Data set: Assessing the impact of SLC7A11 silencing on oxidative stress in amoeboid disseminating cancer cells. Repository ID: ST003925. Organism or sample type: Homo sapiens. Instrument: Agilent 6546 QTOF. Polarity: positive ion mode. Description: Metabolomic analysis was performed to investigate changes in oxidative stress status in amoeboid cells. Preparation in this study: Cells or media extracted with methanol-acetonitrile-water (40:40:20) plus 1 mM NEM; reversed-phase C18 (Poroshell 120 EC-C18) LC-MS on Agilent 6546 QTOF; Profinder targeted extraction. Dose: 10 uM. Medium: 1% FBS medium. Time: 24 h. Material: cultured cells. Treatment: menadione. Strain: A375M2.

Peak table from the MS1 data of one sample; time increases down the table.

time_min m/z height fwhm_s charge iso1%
8.89 213.067 8.0e3 15 - -
8.89 1038.520 7.9e3 7 - -
8.89 741.663 7.6e3 10 - -
8.89 319.133 6.7e3 5 - -
8.89 213.122 6.3e3 5 - -
8.89 115.038 6.1e3 5 - -
8.89 397.216 5.4e3 6 - -
8.89 259.072 5.3e3 14 - -
8.89 197.988 5.3e3 10 - -
8.90 176.090 1.3e4 6 - -
8.90 741.809 1.1e4 5 - -
8.90 865.107 9.1e3 10 3 158
8.90 673.421 8.4e3 7 - -
8.90 667.943 6.9e3 14 - -
8.90 335.087 6.4e3 10 - -
8.92 438.151 1.8e4 6 1 18
8.92 741.947 9.4e3 10 - -
8.92 349.065 7.4e3 6 - -
8.92 1195.745 6.9e3 17 1 62
8.92 566.840 6.5e3 17 - -
8.92 810.034 6.3e3 17 2 53
8.92 110.059 6.0e3 13 - -
8.94 155.116 3.5e4 6 1 9
8.94 215.137 3.4e4 6 1 17
8.94 143.080 3.3e4 6 - -
8.94 281.078 3.1e4 6 1 13
8.94 479.022 2.0e4 6 1 17
8.94 144.100 1.6e4 6 - -
8.94 124.074 1.5e4 6 - -
8.94 141.064 1.2e4 6 - -
8.94 523.203 1.1e4 4 - -
8.94 101.070 1.0e4 5 - -
8.94 494.987 9.6e3 6 - -
8.94 155.080 9.4e3 6 - -
8.94 311.106 9.1e3 6 - -
8.94 501.005 8.7e3 6 - -
8.94 633.003 8.6e3 6 - -
8.94 441.064 7.7e3 5 - -
8.94 169.095 7.6e3 7 - -
8.94 654.983 7.3e3 4 - -
8.94 179.116 7.2e3 6 - -
8.94 443.053 6.7e3 6 - -
8.94 267.063 6.3e3 4 - -
8.94 699.165 6.0e3 4 - -
8.95 850.535 1.4e4 5 - -
8.95 521.304 1.2e4 6 1 33
8.95 912.570 1.1e4 7 1 60
8.95 128.069 1.0e4 9 - -
8.95 456.790 8.6e3 7 1 29
8.95 181.074 5.7e3 12 - -
8.95 327.083 5.7e3 5 - -
8.97 629.396 2.4e4 6 1 42
8.97 585.370 6.1e3 13 - -
8.97 231.118 5.4e3 6 - -
8.99 171.111 2.0e4 6 - -
8.99 474.169 9.5e3 16 - -
8.99 885.567 8.3e3 6 1 25
8.99 739.965 7.9e3 11 2 63
8.99 140.949 7.7e3 21 - -
8.99 158.095 6.2e3 6 - -
8.99 315.201 6.0e3 5 - -
8.99 809.531 5.8e3 18 - -
9.00 246.932 9.5e3 19 - -
9.00 102.942 6.2e3 17 - -
9.02 298.868 1.6e4 18 - -
9.02 218.888 9.2e3 16 - -
9.04 598.377 1.3e4 12 2 58
9.04 349.194 1.2e4 7 - -
9.04 218.938 9.0e3 19 - -
9.04 109.942 7.3e3 18 - -
9.04 136.930 7.3e3 19 - -
9.04 258.880 6.9e3 20 - -
9.04 112.111 5.6e3 9 - -
9.04 304.884 5.5e3 12 - -
9.05 428.825 2.0e4 21 - -
9.05 250.153 1.4e4 8 - -
9.05 300.196 1.1e4 6 2 49
9.05 459.266 1.0e4 8 - -
9.05 302.193 8.6e3 10 - -
9.05 239.965 7.4e3 20 - -
9.05 145.048 6.0e3 10 - -
9.07 102.925 2.9e4 19 - -
9.07 389.251 2.0e4 7 3 83
9.07 198.939 1.8e4 20 1 14
9.07 202.106 1.5e4 13 - -
9.07 180.929 1.5e4 19 - -
9.07 289.685 1.3e4 5 - -
9.07 254.184 1.2e4 7 - -
9.07 183.111 9.2e3 6 - -
9.07 282.890 7.5e3 15 - -
9.07 155.080 7.4e3 7 - -
9.07 118.946 6.6e3 16 - -
9.07 129.138 6.1e3 5 - -
9.07 218.909 5.6e3 18 - -
9.07 223.139 5.3e3 10 - -
9.07 610.804 5.3e3 51 - -
9.09 236.898 3.4e4 19 - -
9.09 116.940 2.5e4 19 - -
9.09 210.072 1.9e4 6 - -
9.09 483.643 1.5e4 9 3 89
9.09 600.343 1.3e4 6 1 34
9.09 136.061 9.2e3 19 - -
9.09 126.935 7.5e3 19 - -
9.09 453.315 7.1e3 6 - -
9.09 450.806 6.8e3 14 - -
9.09 1168.745 5.6e3 7 - -
9.10 1448.913 1.9e4 11 1 91
9.10 123.116 1.6e4 12 1 12
9.10 456.789 1.1e4 5 2 54
9.10 245.147 1.1e4 10 - -
9.10 143.093 1.1e4 6 - -
9.10 117.930 1.0e4 18 - -
9.10 193.137 8.9e3 6 - -
9.10 360.235 8.6e3 7 - -
9.10 379.230 8.3e3 7 - -
9.10 621.366 7.3e3 7 1 36
9.10 345.235 6.2e3 7 - -
9.12 120.080 7.7e3 20 - -
9.12 702.946 7.6e3 12 1 51
9.12 227.173 7.5e3 8 - -
9.12 468.967 7.3e3 7 3 65
9.14 374.576 1.9e4 5 3 80
9.14 561.359 1.9e4 7 2 81
9.14 169.095 9.8e3 5 - -
9.14 124.075 7.5e3 5 - -
9.14 422.272 6.7e3 4 - -
9.15 1121.712 2.1e4 6 1 79
9.15 612.342 1.0e4 6 1 42
9.17 468.278 1.9e4 5 - -
9.17 363.159 1.3e4 5 - -
9.17 323.106 1.1e4 5 1 23
9.17 183.014 7.8e3 16 - -
9.17 703.449 7.5e3 8 2 52
9.17 279.117 7.1e3 7 - -
9.17 124.042 5.5e3 16 - -
9.19 339.084 2.4e4 17 1 18
9.19 521.304 7.5e3 7 - -
9.19 193.093 6.4e3 5 - -
9.19 605.888 5.6e3 5 - -
9.19 295.094 5.3e3 8 - -
9.20 629.395 7.9e3 5 - -
9.20 605.385 6.4e3 10 2 80
9.20 146.059 5.6e3 6 - -
9.20 675.151 5.4e3 6 - -
9.22 134.059 2.3e4 6 - -
9.22 119.048 1.8e4 6 - -
9.22 100.027 1.6e4 16 - -
9.22 120.043 1.2e4 6 - -
9.22 631.186 1.1e4 6 1 37
9.22 147.043 1.0e4 6 - -
9.22 380.958 9.0e3 9 - -
9.22 1209.761 7.5e3 10 1 69
9.22 505.057 7.4e3 6 - -
9.22 653.166 7.1e3 6 - -
9.22 162.090 6.4e3 4 - -
9.22 105.044 6.1e3 6 - -
9.22 121.064 5.6e3 4 - -
9.22 659.174 5.4e3 6 - -
9.22 106.064 5.3e3 5 - -
9.24 419.771 2.6e4 5 2 49
9.24 521.035 2.6e4 6 1 27
9.24 472.154 2.5e4 6 - -
9.24 516.129 1.8e4 6 1 23
9.24 664.092 1.6e4 6 1 24
9.24 686.070 1.3e4 7 1 57
9.24 112.006 9.2e3 19 - -
9.24 543.016 7.9e3 7 - -
9.24 494.135 7.7e3 8 - -
9.24 718.979 7.6e3 7 - -
9.24 696.997 6.9e3 7 - -
9.24 494.144 6.8e3 6 - -
9.24 845.096 6.7e3 7 1 45
9.24 344.041 6.3e3 14 - -
9.24 708.051 5.7e3 6 - -
9.24 702.038 5.6e3 6 - -
9.24 527.045 5.4e3 5 - -
9.24 612.190 5.3e3 11 - -
9.24 279.131 5.3e3 5 - -
9.25 198.951 3.2e4 64 - -
9.25 681.167 3.1e4 6 1 34
9.25 100.010 3.0e4 15 - -
9.25 138.029 1.8e4 16 - -
9.25 311.155 1.6e4 5 - -
9.25 844.229 9.3e3 6 1 49
9.25 1009.267 7.8e3 5 - -
9.25 356.142 7.5e3 8 - -
9.25 474.117 7.3e3 12 - -
9.25 328.067 5.8e3 11 - -
9.27 490.095 2.7e4 13 1 34
9.27 846.206 2.0e4 6 1 41
9.27 238.092 1.4e4 13 - -
9.27 452.148 1.3e4 12 1 37
9.27 1011.246 1.0e4 6 1 48
9.27 378.123 7.2e3 6 - -
9.27 253.539 6.6e3 12 - -
9.29 395.920 3.3e4 17 1 10
9.29 341.996 2.7e4 14 1 23
9.29 736.918 1.2e4 10 - -
9.29 396.894 1.0e4 16 - -
9.29 668.046 7.8e3 11 - -
9.29 533.935 7.7e3 15 - -
9.29 409.180 6.9e3 5 - -
9.29 593.861 6.8e3 16 - -
9.29 531.005 5.8e3 11 - -
9.29 522.044 5.6e3 6 1 47
9.30 120.988 3.2e4 12 1 9
9.30 848.183 2.9e4 6 1 37
9.30 523.004 2.7e4 14 1 27
9.30 329.061 2.4e4 12 1 18
9.30 412.859 2.0e4 65 - -
9.30 682.034 1.9e4 13 1 29
9.30 331.085 1.6e4 15 1 24
9.30 714.939 1.5e4 11 - -
9.30 363.990 1.4e4 15 - -
9.30 555.916 1.3e4 12 - -
9.30 434.842 1.2e4 29 - -
9.30 571.883 1.1e4 15 - -
9.30 369.040 9.7e3 9 - -
9.30 418.876 9.5e3 17 - -
9.30 534.081 9.4e3 6 - -
9.30 112.977 8.6e3 16 - -
9.30 192.032 7.8e3 12 - -
9.30 341.040 6.8e3 11 - -
9.30 524.994 6.3e3 12 - -
9.30 752.887 6.2e3 15 - -
9.30 699.115 6.0e3 5 - -
9.30 758.909 5.7e3 13 - -
9.30 632.785 5.7e3 19 - -
9.30 671.115 5.4e3 10 1 68
9.32 501.030 3.4e4 12 1 19
9.32 253.061 3.1e4 12 1 15
9.32 204.001 2.7e4 11 1 9
9.32 128.059 2.3e4 14 - -
9.32 363.978 1.9e4 14 1 22
9.32 182.019 1.7e4 16 - -
9.32 577.898 1.6e4 14 - -
9.32 202.923 1.4e4 18 - -
9.32 365.967 1.2e4 14 - -
9.32 926.586 1.2e4 9 1 60
9.32 599.880 1.1e4 13 - -
9.32 534.077 9.6e3 9 - -
9.32 671.109 8.3e3 14 1 45
9.32 560.958 8.0e3 16 - -
9.32 704.011 7.6e3 14 - -
9.32 150.074 7.4e3 13 - -
9.32 780.880 7.1e3 9 - -
9.32 572.993 6.9e3 10 - -
9.32 440.858 6.7e3 17 - -
9.32 319.030 5.8e3 11 - -
9.32 241.083 5.4e3 13 - -
9.34 506.071 3.3e4 14 1 24
9.34 144.038 2.6e4 14 - -
9.34 401.937 2.4e4 16 - -
9.34 265.101 2.3e4 13 1 26
9.34 385.970 2.3e4 14 - -
9.34 496.111 2.1e4 14 1 35
9.34 128.001 2.0e4 16 - -
9.34 544.992 1.9e4 14 1 16
9.34 343.986 1.8e4 14 - -
9.34 677.127 1.7e4 8 1 30
9.34 566.975 1.5e4 15 - -
9.34 407.953 1.3e4 15 - -
9.34 661.149 1.0e4 10 1 41
9.34 732.012 9.3e3 14 - -
9.34 621.863 8.9e3 10 - -
9.34 456.823 7.7e3 29 - -
9.34 758.899 7.5e3 13 - -
9.34 655.132 6.9e3 9 1 42
9.34 359.977 6.9e3 15 - -
9.34 719.980 6.5e3 14 - -
9.34 786.900 6.3e3 14 - -
9.34 492.093 5.9e3 12 - -
9.34 725.995 5.7e3 17 - -
9.34 101.011 5.6e3 14 - -
9.34 842.165 5.5e3 10 - -
9.35 512.088 2.7e4 14 1 27
9.35 102.090 1.9e4 8 - -
9.35 124.060 1.2e4 16 - -
9.35 637.184 1.1e4 9 1 36
9.35 287.083 1.1e4 14 - -
9.35 142.014 7.3e3 16 - -
9.35 303.059 7.0e3 5 - -
9.35 174.022 6.3e3 15 - -
9.37 275.144 5.7e3 4 - -
9.39 114.090 1.7e4 7 - -
9.39 406.169 1.1e4 6 - -
9.39 463.797 6.3e3 15 - -
9.39 399.124 6.1e3 5 - -
9.40 102.924 2.1e4 7 - -
9.40 180.928 1.0e4 9 - -
9.40 374.214 9.8e3 6 - -
9.40 298.867 9.7e3 6 - -
9.40 214.926 9.6e3 11 - -
9.40 126.935 8.6e3 5 - -
9.40 117.930 8.0e3 6 - -
9.40 258.168 7.6e3 4 - -
9.40 377.142 7.2e3 5 - -
9.40 239.965 5.7e3 8 - -
9.42 615.203 1.9e4 10 1 32
9.42 116.940 1.8e4 7 - -
9.42 278.183 1.7e4 5 2 47
9.42 441.329 7.2e3 4 - -
9.42 246.178 6.6e3 5 - -
9.42 866.549 6.2e3 25 2 96
9.42 530.340 5.5e3 6 - -
9.44 1026.602 2.6e4 5 1 59
9.44 351.090 1.8e4 5 - -
9.44 491.792 1.4e4 6 2 52
9.44 407.185 1.3e4 8 - -
9.44 513.805 1.2e4 5 2 63
9.44 171.124 1.1e4 4 - -
9.44 187.095 1.1e4 6 - -
9.44 543.016 7.0e3 5 - -
9.44 488.129 5.4e3 4 - -
9.45 311.155 3.0e4 5 - -
9.45 521.034 1.4e4 6 - -
9.45 249.155 1.1e4 9 - -
9.45 970.031 6.9e3 21 - -
9.45 729.410 6.3e3 8 1 47
9.45 739.185 5.5e3 9 - -
9.47 372.119 2.7e4 6 1 19
9.47 119.048 2.4e4 6 - -
9.47 120.043 2.3e4 6 - -
9.47 635.226 2.1e4 4 1 37
9.47 147.043 1.5e4 6 - -
9.47 251.100 1.5e4 5 - -
9.47 902.247 1.2e4 5 1 51
9.47 345.076 1.2e4 6 - -
9.47 146.058 1.1e4 6 - -
9.47 106.064 1.0e4 5 - -
9.47 108.056 8.9e3 6 - -
9.47 279.131 8.0e3 6 - -
9.47 105.044 7.8e3 6 - -
9.47 162.090 6.8e3 5 - -
9.47 954.065 6.8e3 6 - -
9.47 322.134 6.2e3 4 - -
9.47 121.064 5.6e3 6 - -
9.47 118.040 5.5e3 4 - -
9.47 531.656 5.5e3 13 3 95
9.49 773.094 2.2e4 18 - -
9.49 696.532 1.4e4 6 1 57
9.49 118.064 8.3e3 5 - -
9.49 796.980 8.3e3 9 2 93
9.49 545.228 5.6e3 5 - -
9.50 756.116 1.8e4 18 1 36
9.50 643.410 1.2e4 10 1 39
9.50 287.095 1.1e4 5 - -
9.50 457.041 8.6e3 5 - -
9.50 1335.278 8.0e3 14 1 37
9.50 590.207 6.4e3 25 - -
9.50 1367.228 6.2e3 5 1 71
9.50 453.205 5.9e3 4 - -
9.52 143.080 2.4e4 6 - -
9.52 169.132 2.1e4 6 - -
9.52 155.116 2.0e4 6 - -
9.52 124.074 1.1e4 6 - -
9.52 500.268 1.0e4 5 - -
9.52 215.137 1.0e4 9 - -
9.52 504.202 9.4e3 7 - -
9.52 432.276 7.9e3 5 - -
9.52 281.078 6.9e3 5 - -
9.52 113.069 5.5e3 6 - -
9.54 1329.265 2.8e4 13 1 67
9.54 577.154 1.3e4 11 - -
9.54 521.653 1.2e4 12 3 97
9.54 298.137 1.2e4 7 1 27
9.54 141.064 9.8e3 6 - -
9.54 748.357 8.5e3 13 1 56
9.54 155.080 8.0e3 9 - -
9.54 159.029 7.2e3 14 - -
9.54 1562.943 7.1e3 9 1 96
9.54 108.043 6.2e3 14 - -
9.55 1154.306 3.1e4 12 - -
9.55 227.101 2.5e4 6 - -
9.55 781.975 2.1e4 11 2 104
9.55 202.051 1.7e4 9 - -
9.55 246.168 1.7e4 5 - -
9.55 247.108 1.2e4 6 - -
9.55 184.041 8.8e3 14 - -
9.55 437.264 8.4e3 12 3 60
9.55 567.359 8.1e3 4 - -
9.55 337.025 8.1e3 5 - -
9.55 199.106 7.7e3 5 - -
9.55 210.094 7.2e3 13 - -
9.55 558.491 6.8e3 11 - -
9.55 267.577 5.8e3 17 - -
9.55 1309.777 5.7e3 13 1 82
9.57 128.069 2.6e4 13 - -
9.57 438.267 2.0e4 6 1 28
9.57 201.077 2.0e4 12 1 17
9.57 169.096 1.6e4 7 - -
9.57 110.059 1.4e4 10 - -
9.57 340.257 8.7e3 7 - -
9.57 139.085 8.4e3 6 - -
9.57 313.082 7.9e3 12 - -
9.57 559.095 6.5e3 9 - -
9.57 270.057 5.7e3 16 - -
9.57 176.072 5.3e3 4 - -
9.59 416.109 3.0e4 13 1 23
9.59 289.173 2.3e4 9 1 29
